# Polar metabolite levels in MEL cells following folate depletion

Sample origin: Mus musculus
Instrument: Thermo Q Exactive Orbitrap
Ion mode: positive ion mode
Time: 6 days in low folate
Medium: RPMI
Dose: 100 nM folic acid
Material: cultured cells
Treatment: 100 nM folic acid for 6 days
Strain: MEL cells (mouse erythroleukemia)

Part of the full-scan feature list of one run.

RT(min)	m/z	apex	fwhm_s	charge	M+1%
8.66	313.050	8.4e4	9	-	-
8.68	156.029	6.5e5	14	-	-
8.68	265.139	6.4e5	14	-	-
8.68	337.160	5.6e5	10	1	23
8.68	228.071	5.5e5	9	-	-
8.68	277.194	3.8e5	11	1	15
8.68	360.140	2.9e5	11	-	-
8.68	230.113	2.8e5	11	-	-
8.68	314.034	2.7e5	9	-	-
8.68	191.103	2.0e5	14	-	-
8.68	503.050	1.8e5	9	-	-
8.68	233.026	1.8e5	9	-	-
8.68	314.084	1.4e5	11	-	-
8.68	219.061	1.4e5	9	-	-
8.68	716.024	1.4e5	14	-	-
8.68	128.034	1.2e5	9	-	-
8.68	256.102	1.1e5	8	-	-
8.68	212.087	1.1e5	9	-	-
8.68	344.206	1.0e5	24	-	-
8.68	80.948	1.0e5	16	-	-
8.68	341.082	7.6e4	9	-	-
8.68	296.024	6.6e4	7	-	-
8.68	339.047	6.2e4	7	-	-
8.68	320.081	5.9e4	7	-	-
8.68	311.185	5.7e4	16	-	-
8.68	336.326	5.7e4	58	-	-
8.68	282.118	5.6e4	7	-	-
8.68	297.242	5.1e4	7	-	-
8.68	430.229	5.0e4	7	-	-
8.68	347.000	4.9e4	7	-	-
8.68	474.104	4.9e4	7	-	-
8.70	332.045	1.0e5	9	-	-
8.70	408.079	9.0e4	9	-	-
8.70	309.094	7.3e4	9	-	-
8.72	177.043	7.2e5	14	-	-
8.72	342.044	6.1e5	11	-	-
8.72	145.050	6.0e5	9	-	-
8.72	707.075	5.6e5	14	-	-
8.72	287.044	5.2e5	13	-	-
8.72	191.066	5.2e5	16	-	-
8.72	292.102	4.6e5	13	-	-
8.72	102.055	4.6e5	7	-	-
8.72	144.029	2.9e5	14	-	-
8.72	215.016	2.7e5	14	-	-
8.72	181.038	2.5e5	9	-	-
8.72	207.061	1.9e5	16	-	-
8.72	344.041	1.8e5	9	-	-
8.72	157.013	1.4e5	9	-	-
8.72	720.019	1.4e5	9	-	-
8.72	79.228	1.3e5	11	-	-
8.72	215.066	1.3e5	9	-	-
8.72	414.177	1.2e5	8	-	-
8.72	79.451	1.2e5	9	-	-
8.72	380.048	9.8e4	9	-	-
8.72	402.217	9.6e4	14	-	-
8.72	290.002	8.6e4	7	-	-
8.72	222.030	8.1e4	11	-	-
8.72	166.071	7.7e4	9	-	-
8.72	310.310	7.2e4	9	-	-
8.72	323.000	7.2e4	9	-	-
8.72	425.157	6.6e4	9	-	-
8.72	313.038	5.2e4	9	-	-
8.72	358.170	4.9e4	7	-	-
8.74	301.074	5.5e5	9	-	-
8.74	283.050	5.0e5	10	-	-
8.74	329.105	2.6e5	9	-	-
8.74	311.090	1.8e5	8	-	-
8.76	214.032	6.9e5	62	-	-
8.76	501.053	4.9e5	9	-	-
8.76	162.076	4.4e5	11	-	-
8.76	122.027	3.9e5	14	-	-
8.76	383.115	3.7e5	5	-	-
8.76	391.053	3.6e5	10	-	-
8.76	219.026	3.5e5	7	-	-
8.76	248.017	3.0e5	14	-	-
8.76	307.026	2.8e5	7	-	-
8.76	395.047	2.4e5	7	-	-
8.76	718.021	2.3e5	11	-	-
8.76	102.128	2.3e5	62	-	-
8.76	289.041	2.2e5	8	-	-
8.76	607.059	2.0e5	7	-	-
8.76	207.097	2.0e5	9	-	-
8.76	79.229	1.9e5	9	-	-
8.76	328.113	1.8e5	3	-	-
8.76	466.057	1.7e5	6	-	-
8.76	343.005	1.6e5	9	-	-
8.76	118.050	1.5e5	11	-	-
8.76	386.146	1.3e5	6	-	-
8.76	84.044	1.3e5	9	-	-
8.76	439.218	1.2e5	5	-	-
8.76	339.139	1.1e5	11	-	-
8.76	345.002	1.1e5	9	-	-
8.76	329.118	1.0e5	5	-	-
8.76	398.110	8.7e4	8	-	-
8.76	364.702	8.6e4	5	-	-
8.76	351.113	7.0e4	5	-	-
8.76	416.225	6.9e4	5	-	-
8.77	332.146	6.7e5	10	-	-
8.77	444.056	6.6e5	13	-	-
8.77	518.038	3.0e5	7	-	-
8.79	414.064	3.9e5	6	-	-
8.79	292.156	3.3e5	7	-	-
8.79	422.050	3.2e5	7	-	-
8.79	375.198	2.6e5	15	-	-
8.79	330.139	2.5e5	8	-	-
8.79	447.050	2.4e5	3	-	-
8.79	115.957	2.0e5	16	-	-
8.79	332.033	1.3e5	11	-	-
8.79	387.084	1.1e5	7	-	-
8.79	475.149	1.1e5	7	-	-
8.81	468.141	2.8e5	7	-	-
8.81	524.136	2.4e5	9	-	-
8.81	388.079	2.1e5	6	-	-
8.81	454.145	1.8e5	7	-	-
8.83	118.079	7.1e5	27	-	-
8.83	251.124	6.1e5	8	-	-
8.83	401.639	6.0e5	6	-	-
8.83	412.117	5.7e5	6	-	-
8.83	469.197	4.7e5	8	-	-
8.83	164.085	4.6e5	29	-	-
8.83	380.112	4.3e5	15	-	-
8.83	457.125	3.3e5	8	-	-
8.83	107.065	2.7e5	18	-	-
8.83	350.121	2.7e5	14	-	-
8.83	258.279	2.4e5	16	-	-
8.83	318.077	2.4e5	7	-	-
8.83	270.110	2.4e5	9	-	-
8.83	384.157	2.2e5	7	-	-
8.83	411.120	1.9e5	7	-	-
8.85	259.126	2.4e5	14	-	-
8.87	86.096	7.0e5	11	-	-
8.87	277.084	7.0e5	7	-	-
8.87	110.071	6.2e5	20	-	-
8.87	258.063	5.8e5	7	-	-
8.87	298.064	3.6e5	9	-	-
8.87	384.065	3.5e5	16	-	-
8.87	304.586	3.4e5	9	-	-
8.87	203.223	2.1e5	9	-	-
8.91	310.112	5.8e5	16	-	-
8.91	260.041	5.5e5	9	-	-
8.91	256.200	5.3e5	9	-	-
8.91	166.063	5.2e5	14	-	-
8.91	245.233	4.4e5	9	-	-
8.92	261.175	5.9e5	18	-	-
8.92	266.096	3.3e5	11	-	-
8.92	537.696	2.7e5	9	-	-
8.92	539.199	2.2e5	14	-	-
8.94	654.748	6.1e5	9	-	-
8.94	321.106	6.0e5	7	-	-
8.94	553.168	5.9e5	14	-	-
8.94	534.186	2.9e5	9	-	-
8.96	344.073	4.9e5	19	-	-
8.98	396.157	5.6e5	10	-	-
8.98	286.110	3.3e5	7	-	-
8.98	405.634	3.0e5	16	-	-
8.98	316.162	2.6e5	11	-	-
8.98	389.179	2.3e5	9	-	-
9.00	530.692	1.2e5	7	-	-
9.02	258.155	6.7e5	5	-	-
9.02	386.168	6.1e5	10	-	-
9.02	282.095	2.9e5	10	-	-
9.04	405.208	3.1e5	11	-	-
9.06	133.063	5.1e5	16	-	-
9.06	225.072	3.3e5	27	-	-
9.06	468.141	2.9e5	7	-	-
9.06	141.139	2.0e5	23	-	-
9.06	309.129	1.9e5	10	-	-
9.06	87.092	1.7e5	18	-	-
9.06	438.378	1.1e5	7	-	-
9.09	159.149	4.2e5	23	-	-
9.09	83.060	4.2e5	11	-	-
9.09	343.153	4.1e5	10	-	-
9.09	72.081	3.6e5	14	-	-
9.09	258.156	2.5e5	9	-	-
9.09	353.120	1.8e5	20	-	-
9.09	383.399	1.7e5	16	-	-
9.09	414.065	1.4e5	5	-	-
9.09	393.290	1.2e5	11	-	-
9.09	338.050	1.1e5	9	-	-
9.09	318.077	1.0e5	5	-	-
9.09	482.405	8.6e4	7	-	-
9.13	203.053	5.8e5	11	-	-
9.13	232.042	3.7e5	9	-	-
9.13	214.032	3.4e5	9	-	-
9.13	194.118	3.2e5	27	-	-
9.13	273.253	2.6e5	14	-	-
9.13	182.165	2.2e5	16	-	-
9.13	307.026	1.6e5	7	-	-
9.13	391.101	9.0e4	7	-	-
9.13	417.040	8.1e4	5	-	-
9.13	428.275	7.8e4	11	-	-
9.13	471.231	7.0e4	9	-	-
9.13	399.144	6.2e4	5	-	-
9.13	400.243	5.8e4	7	-	-
9.13	392.034	5.2e4	5	-	-
9.15	340.153	6.2e4	9	-	-
9.17	376.128	6.6e5	11	1	10
9.17	228.196	5.7e5	25	-	-
9.17	261.108	5.5e5	11	1	4
9.17	209.077	5.0e5	23	-	-
9.17	130.159	4.7e5	25	-	-
9.17	89.107	4.3e5	18	-	-
9.17	190.107	3.9e5	18	-	-
9.17	370.052	3.8e5	10	-	-
9.17	97.991	3.4e5	25	-	-
9.17	128.107	3.4e5	18	-	-
9.17	276.196	3.3e5	17	1	21
9.17	302.071	2.7e5	14	-	-
9.17	180.087	2.6e5	14	-	-
9.17	82.014	2.5e5	16	-	-
9.17	172.133	2.5e5	16	-	-
9.17	158.154	2.4e5	14	-	-
9.17	124.087	2.3e5	14	-	-
9.17	132.102	2.3e5	20	-	-
9.17	258.224	2.2e5	7	-	-
9.17	377.203	2.1e5	7	-	-
9.17	253.103	2.0e5	9	-	-
9.17	214.180	1.8e5	14	-	-
9.17	339.344	1.6e5	11	-	-
9.17	436.342	1.5e5	16	-	-
9.17	258.216	1.4e5	7	-	-
9.17	342.072	1.3e5	9	-	-
9.17	139.018	1.3e5	11	-	-
9.17	339.263	1.2e5	14	-	-
9.17	258.079	1.1e5	7	-	-
9.17	399.187	1.1e5	9	-	-
9.17	148.097	1.0e5	9	-	-
9.17	386.146	9.9e4	9	1	18
9.17	350.121	9.0e4	11	-	-
9.17	398.109	9.0e4	7	-	-
9.17	431.384	8.2e4	16	-	-
9.17	460.269	7.6e4	7	-	-
9.17	372.237	6.8e4	14	-	-
9.17	423.731	6.3e4	9	-	-
9.19	426.047	1.4e5	11	-	-
9.19	275.135	9.9e4	7	-	-
9.19	327.008	9.3e4	9	-	-
9.19	394.352	6.1e4	9	-	-
9.19	352.320	5.5e4	7	-	-
9.21	170.058	7.2e5	11	-	-
9.21	202.180	3.9e5	25	-	-
9.21	239.139	3.9e5	18	-	-
9.21	114.091	2.9e5	23	-	-
9.21	284.196	2.8e5	11	-	-
9.21	694.125	2.5e5	11	-	-
9.21	190.034	2.5e5	14	-	-
9.21	760.583	2.3e5	23	-	-
9.21	420.332	1.9e5	8	-	-
9.21	470.261	1.4e5	14	-	-
9.21	284.079	1.3e5	9	-	-
9.21	162.076	1.3e5	11	-	-
9.21	465.106	1.1e5	8	-	-
9.21	324.217	9.7e4	9	-	-
9.21	130.063	9.1e4	9	-	-
9.21	290.269	9.0e4	5	-	-
9.21	272.138	7.7e4	7	-	-
9.21	358.200	7.6e4	5	-	-
9.21	314.034	7.4e4	7	-	-
9.21	279.046	6.9e4	7	-	-
9.21	409.183	6.8e4	11	-	-
9.21	358.047	6.8e4	7	-	-
9.21	295.102	6.8e4	5	-	-
9.21	471.104	5.5e4	7	-	-
9.25	73.789	6.8e5	9	-	-
9.25	130.043	6.6e5	16	-	-
9.25	542.068	6.6e5	8	1	10
9.25	136.062	6.0e5	16	-	-
9.25	278.032	4.9e5	15	-	-
9.25	235.634	4.8e5	14	2	34
9.25	124.059	3.9e5	11	-	-
9.25	189.123	3.2e5	11	-	-
9.25	560.077	2.3e5	9	-	-
9.25	428.036	2.2e5	13	1	5
9.25	358.164	2.0e5	11	-	-
9.25	524.057	1.4e5	9	-	-
9.25	331.030	1.1e5	7	-	-
9.25	329.145	1.1e5	7	-	-
9.25	310.051	1.0e5	5	-	-
9.25	257.973	9.2e4	5	-	-
9.25	424.571	8.6e4	7	-	-
9.25	304.161	7.5e4	7	-	-
9.25	488.358	7.2e4	9	-	-
9.25	386.026	6.7e4	7	-	-
9.25	316.128	6.4e4	5	-	-
9.25	335.063	6.0e4	7	-	-
9.25	259.092	5.9e4	5	-	-
9.25	336.311	5.8e4	7	-	-
9.25	330.264	5.8e4	7	-	-
9.25	432.387	5.8e4	9	-	-
9.28	210.072	3.5e5	9	-	-
9.28	154.045	3.5e5	20	-	-
9.28	265.112	3.0e5	9	-	-
9.28	330.139	2.9e5	17	1	4
9.28	191.040	2.8e5	9	-	-
9.28	73.901	2.6e5	14	-	-
9.28	195.123	1.9e5	16	-	-
9.28	296.043	1.8e5	15	-	-
9.28	702.070	1.8e5	9	-	-
9.28	382.115	1.6e5	7	-	-
9.28	367.149	1.4e5	18	-	-
9.28	374.130	1.3e5	14	-	-
9.28	467.054	1.1e5	11	-	-
9.28	429.136	1.0e5	9	-	-
9.28	412.164	8.7e4	7	-	-
9.28	297.084	8.5e4	7	-	-
9.28	313.175	8.2e4	7	-	-
9.28	337.097	8.1e4	5	-	-
9.28	379.072	7.6e4	7	-	-
9.28	344.228	7.0e4	7	-	-
9.28	263.002	7.0e4	7	-	-
9.28	272.053	6.9e4	7	-	-
9.28	289.248	6.2e4	7	-	-
9.30	309.048	4.4e5	14	-	-
9.30	298.039	4.1e5	9	-	-
9.32	131.047	6.5e5	11	-	-
9.32	210.061	6.2e5	36	-	-
9.32	345.078	6.2e5	7	1	21
9.32	171.077	5.9e5	18	-	-
9.32	185.032	5.7e5	16	-	-
9.32	442.127	5.4e5	7	1	17
9.32	348.140	4.5e5	16	1	5
9.32	293.145	4.3e5	10	-	-
9.32	130.058	3.5e5	9	-	-
9.32	151.048	3.4e5	16	-	-
9.32	283.067	3.1e5	11	1	3
9.32	221.003	2.9e5	9	-	-
9.32	152.032	2.8e5	11	-	-
9.32	256.013	2.4e5	11	-	-
9.32	315.114	2.3e5	9	1	7
9.32	272.171	1.9e5	7	-	-
9.32	233.113	1.9e5	11	-	-
9.32	385.171	1.7e5	11	-	-
9.32	266.123	1.6e5	9	-	-
9.32	455.117	1.5e5	9	-	-
9.32	521.110	1.5e5	9	1	23
9.32	347.066	1.2e5	5	-	-
9.32	477.162	1.2e5	9	-	-
9.32	300.201	1.1e5	7	-	-
9.32	437.186	9.8e4	7	-	-
9.32	335.094	9.6e4	7	-	-
9.32	529.108	9.5e4	5	-	-
9.32	462.182	9.1e4	14	-	-
9.32	424.362	8.5e4	7	-	-
9.36	85.048	6.5e5	16	-	-
9.36	149.083	6.4e5	16	-	-
9.36	112.039	3.5e5	14	-	-
9.36	110.027	3.3e5	16	-	-
9.36	315.127	3.2e5	6	-	-
9.36	130.098	3.1e5	16	-	-
9.36	104.111	2.2e5	11	-	-
9.36	331.092	1.9e5	9	-	-
9.36	313.070	1.4e5	7	-	-
9.36	282.040	1.1e5	7	-	-
9.36	457.158	1.1e5	7	-	-
9.36	536.166	1.0e5	7	-	-
9.40	144.982	6.9e5	36	-	-
9.40	85.028	5.2e5	32	-	-
9.40	250.047	3.7e5	5	-	-
9.40	377.028	2.9e5	23	-	-
9.40	390.096	1.6e5	9	-	-
9.40	537.087	1.6e5	11	-	-
9.40	456.166	1.4e5	7	-	-
9.40	405.119	1.4e5	7	-	-
9.40	439.551	1.3e5	7	-	-
9.40	380.088	1.3e5	7	-	-
9.40	519.579	1.2e5	7	-	-
9.40	431.562	1.1e5	9	1	11
9.40	497.126	1.1e5	7	-	-
9.40	415.043	1.1e5	7	-	-
9.40	394.353	1.0e5	7	-	-
9.40	366.065	1.0e5	11	-	-
9.40	254.175	9.3e4	11	-	-
9.42	506.131	7.8e4	16	-	-
9.44	147.017	6.8e5	18	-	-
9.44	147.087	6.7e5	16	-	-
9.44	507.126	5.2e5	10	1	18
9.44	394.078	4.9e5	20	-	-
9.44	130.090	4.6e5	11	-	-
9.44	130.001	2.8e5	16	-	-
9.44	697.145	2.7e5	23	-	-
9.44	527.567	2.7e5	7	-	-
9.44	172.116	2.4e5	9	-	-
9.44	351.056	1.7e5	20	1	6
9.44	495.101	1.6e5	9	-	-
9.44	423.111	1.5e5	11	-	-
9.44	396.988	1.5e5	7	-	-
9.44	432.064	1.2e5	7	-	-
9.44	378.042	9.8e4	7	-	-
9.44	396.095	9.3e4	7	-	-
9.44	281.134	8.3e4	16	-	-
9.47	364.557	4.7e5	6	-	-
9.47	373.037	2.3e5	14	-	-
9.47	442.089	1.7e5	11	-	-
9.47	318.025	1.7e5	9	-	-
9.47	460.059	1.2e5	5	-	-
9.47	458.063	9.7e4	7	-	-
9.47	389.011	9.1e4	11	-	-
9.47	362.085	9.1e4	7	-	-
9.47	287.096	9.0e4	7	-	-
9.47	311.124	8.4e4	7	-	-
